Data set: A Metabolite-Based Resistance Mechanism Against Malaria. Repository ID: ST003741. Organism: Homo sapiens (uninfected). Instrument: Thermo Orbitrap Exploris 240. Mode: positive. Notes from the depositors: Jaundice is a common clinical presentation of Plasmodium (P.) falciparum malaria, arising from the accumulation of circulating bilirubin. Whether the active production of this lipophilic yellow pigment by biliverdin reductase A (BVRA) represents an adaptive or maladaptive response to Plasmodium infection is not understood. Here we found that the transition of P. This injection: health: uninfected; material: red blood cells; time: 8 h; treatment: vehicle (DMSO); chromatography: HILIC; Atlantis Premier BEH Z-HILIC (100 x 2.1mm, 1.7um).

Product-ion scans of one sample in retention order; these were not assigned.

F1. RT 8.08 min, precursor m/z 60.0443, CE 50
**minor (≤ 8 %)** 57.928 / 42.034
**dominant (> 33 %)** 60.044 / 43.018

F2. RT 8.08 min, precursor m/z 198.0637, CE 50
**dominant (> 33 %)** 179.622 / 100.250 / 94.836 / 70.753 / 54.581

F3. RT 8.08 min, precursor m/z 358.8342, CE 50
**dominant (> 33 %)** 103.280 / 94.643 / 74.743 / 67.684 / 57.143

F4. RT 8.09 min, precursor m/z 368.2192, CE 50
**dominant (> 33 %)** 230.598 / 128.604 / 91.476 / 74.584 / 70.388 / 67.588

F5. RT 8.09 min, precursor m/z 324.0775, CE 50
**dominant (> 33 %)** 222.047 / 169.950 / 147.886 / 96.046

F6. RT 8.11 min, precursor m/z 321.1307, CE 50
**dominant (> 33 %)** 313.825 / 307.746 / 299.957 / 148.094 / 143.815 / 142.871 / 130.114

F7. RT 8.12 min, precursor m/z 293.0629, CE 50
**dominant (> 33 %)** 80.479 / 77.062 / 59.037 / 57.095

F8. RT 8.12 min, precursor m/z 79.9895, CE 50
**dominant (> 33 %)** 78.350 / 74.533 / 71.048 / 67.730 / 63.771 / 61.993 / 61.975 / 60.938 / 58.065 / 56.542 / 56.435 / 54.357 / 50.547 / 50.371 / 48.689 / 48.201 / 46.524 / 46.142 / 43.634 / 41.951 / 41.108 / 41.008

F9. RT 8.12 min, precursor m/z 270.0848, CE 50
**dominant (> 33 %)** 166.179 / 105.988 / 83.161 / 69.229 / 56.488

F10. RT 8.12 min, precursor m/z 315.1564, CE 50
**dominant (> 33 %)** 189.802 / 160.942 / 142.564 / 105.426 / 78.531 / 54.677

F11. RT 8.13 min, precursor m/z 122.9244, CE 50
**dominant (> 33 %)** 80.050 / 76.094

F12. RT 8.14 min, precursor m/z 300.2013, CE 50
**dominant (> 33 %)** 240.757 / 238.303 / 149.066 / 89.060

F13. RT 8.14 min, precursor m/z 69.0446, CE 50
**intermediate (8–33 %)** 65.475 / 55.882 / 52.936 / 51.603
**dominant (> 33 %)** 69.045

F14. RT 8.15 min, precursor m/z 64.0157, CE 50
**dominant (> 33 %)** 47.447 / 41.675 / 40.352

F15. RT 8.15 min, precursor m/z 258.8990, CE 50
**dominant (> 33 %)** 203.278 / 185.060

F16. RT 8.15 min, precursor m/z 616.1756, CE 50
**intermediate (8–33 %)** 523.714 / 91.957
**dominant (> 33 %)** 616.176 / 557.165 / 498.151 / 497.144

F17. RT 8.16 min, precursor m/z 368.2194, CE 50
**dominant (> 33 %)** 243.577 / 186.183 / 94.826 / 70.156 / 50.833

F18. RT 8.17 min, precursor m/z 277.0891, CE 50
**dominant (> 33 %)** 277.088 / 145.996 / 95.549 / 87.898

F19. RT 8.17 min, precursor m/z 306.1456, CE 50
**dominant (> 33 %)** 260.144 / 229.856 / 221.216 / 79.953 / 54.924

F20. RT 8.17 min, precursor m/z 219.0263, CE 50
**dominant (> 33 %)** 215.871 / 196.206 / 196.172 / 183.010 / 179.973 / 177.153 / 172.051 / 170.907 / 167.108 / 159.187 / 158.010 / 150.118 / 133.089 / 131.073 / 114.936 / 86.051 / 78.981 / 68.037 / 65.049 / 63.091 / 57.084 / 56.088

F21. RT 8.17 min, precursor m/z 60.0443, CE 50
**minor (≤ 8 %)** 42.034
**dominant (> 33 %)** 60.044 / 43.018

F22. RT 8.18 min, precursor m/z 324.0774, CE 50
**intermediate (8–33 %)** 300.504 / 295.403 / 114.858 / 103.075 / 79.150 / 70.419
**dominant (> 33 %)** 222.047 / 117.648

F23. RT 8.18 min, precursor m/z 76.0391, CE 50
**dominant (> 33 %)** 76.040 / 67.028

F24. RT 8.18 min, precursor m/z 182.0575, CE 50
**intermediate (8–33 %)** 170.311 / 159.383 / 111.308 / 75.588 / 43.192
**dominant (> 33 %)** 177.215 / 139.123 / 85.335 / 60.842

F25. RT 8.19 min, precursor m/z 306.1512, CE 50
**dominant (> 33 %)** 260.145 / 258.128 / 184.042 / 87.862 / 84.980 / 57.031

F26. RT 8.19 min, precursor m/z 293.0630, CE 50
**dominant (> 33 %)** 67.728 / 52.425

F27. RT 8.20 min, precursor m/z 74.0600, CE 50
**intermediate (8–33 %)** 74.060
**dominant (> 33 %)** 46.065

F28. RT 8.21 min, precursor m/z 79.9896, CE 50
**dominant (> 33 %)** 75.397

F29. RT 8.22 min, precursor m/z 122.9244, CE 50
**dominant (> 33 %)** 80.049 / 76.094

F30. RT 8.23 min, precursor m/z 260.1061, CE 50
**intermediate (8–33 %)** 173.126 / 160.812 / 142.020
**dominant (> 33 %)** 201.093

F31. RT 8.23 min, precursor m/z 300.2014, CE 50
**dominant (> 33 %)** 135.257 / 89.060 / 82.024 / 78.040 / 57.819

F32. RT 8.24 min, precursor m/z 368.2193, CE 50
**dominant (> 33 %)** 336.124 / 215.207 / 176.869 / 96.941

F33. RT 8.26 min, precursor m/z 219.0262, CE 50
**dominant (> 33 %)** 138.333 / 138.318 / 137.067 / 125.541 / 118.007 / 54.570 / 54.069

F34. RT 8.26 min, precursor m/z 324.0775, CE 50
**dominant (> 33 %)** 222.046 / 209.364 / 208.765 / 160.621

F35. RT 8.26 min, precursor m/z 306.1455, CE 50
**dominant (> 33 %)** 278.926 / 260.142 / 258.128 / 182.813 / 78.996

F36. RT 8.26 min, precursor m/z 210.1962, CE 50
**dominant (> 33 %)** 139.123 / 94.183 / 69.433 / 67.456 / 63.879

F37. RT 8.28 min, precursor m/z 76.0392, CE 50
**dominant (> 33 %)** 49.305

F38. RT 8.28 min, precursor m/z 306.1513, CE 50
**dominant (> 33 %)** 289.184 / 261.987 / 260.146 / 255.275 / 146.965 / 64.079

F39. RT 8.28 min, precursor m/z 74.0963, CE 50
**intermediate (8–33 %)** 46.065
**dominant (> 33 %)** 74.096

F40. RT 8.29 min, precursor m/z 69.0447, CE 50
**intermediate (8–33 %)** 64.862
**dominant (> 33 %)** 69.045

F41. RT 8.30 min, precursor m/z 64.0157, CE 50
**dominant (> 33 %)** 60.900

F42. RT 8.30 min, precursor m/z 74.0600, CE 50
**minor (≤ 8 %)** 74.060
**dominant (> 33 %)** 46.065

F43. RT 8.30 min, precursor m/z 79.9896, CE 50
**dominant (> 33 %)** 75.545 / 55.296 / 53.212 / 47.400 / 47.283

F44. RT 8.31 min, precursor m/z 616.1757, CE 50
**intermediate (8–33 %)** 523.816
**dominant (> 33 %)** 616.176 / 557.160 / 498.150 / 497.144

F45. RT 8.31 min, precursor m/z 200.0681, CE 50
**dominant (> 33 %)** 103.960 / 99.323 / 63.399

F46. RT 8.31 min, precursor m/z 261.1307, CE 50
**dominant (> 33 %)** 261.131 / 246.811 / 209.791 / 94.945 / 86.096

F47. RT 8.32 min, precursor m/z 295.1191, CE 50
**dominant (> 33 %)** 230.423 / 102.102 / 98.612 / 84.130 / 56.675

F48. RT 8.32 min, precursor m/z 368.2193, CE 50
**dominant (> 33 %)** 233.539 / 119.434 / 87.827 / 78.381

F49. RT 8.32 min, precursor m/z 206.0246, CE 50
**dominant (> 33 %)** 137.611 / 128.431 / 110.290 / 80.354 / 60.466

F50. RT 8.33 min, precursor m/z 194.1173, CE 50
**intermediate (8–33 %)** 107.049
**dominant (> 33 %)** 194.118 / 135.044 / 58.065

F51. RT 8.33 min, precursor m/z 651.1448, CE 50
**dominant (> 33 %)** 615.168 / 504.857 / 491.319 / 237.765 / 151.928 / 115.909

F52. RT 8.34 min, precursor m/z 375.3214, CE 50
**dominant (> 33 %)** 214.517 / 201.328 / 96.739 / 86.399 / 53.585

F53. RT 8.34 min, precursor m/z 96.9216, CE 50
**dominant (> 33 %)** 89.972 / 87.929 / 71.100

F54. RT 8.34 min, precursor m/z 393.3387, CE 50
**intermediate (8–33 %)** 134.814 / 103.377
**dominant (> 33 %)** 322.255 / 286.658 / 203.608 / 99.270

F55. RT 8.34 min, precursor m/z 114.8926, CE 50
**intermediate (8–33 %)** 70.065 / 55.054
**dominant (> 33 %)** 72.081

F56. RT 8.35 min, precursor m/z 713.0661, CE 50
**dominant (> 33 %)** 384.840 / 283.045 / 110.847 / 82.694

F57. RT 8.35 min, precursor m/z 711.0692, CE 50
**dominant (> 33 %)** 263.897 / 228.425 / 158.814 / 154.821 / 135.275

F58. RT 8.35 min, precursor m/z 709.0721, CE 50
**dominant (> 33 %)** 669.680 / 431.471 / 166.335 / 113.690 / 98.584 / 89.326

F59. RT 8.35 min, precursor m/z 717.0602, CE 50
**dominant (> 33 %)** 648.800 / 176.705 / 173.000 / 106.992

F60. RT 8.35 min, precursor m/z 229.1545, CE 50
**dominant (> 33 %)** 229.156 / 209.406 / 93.374
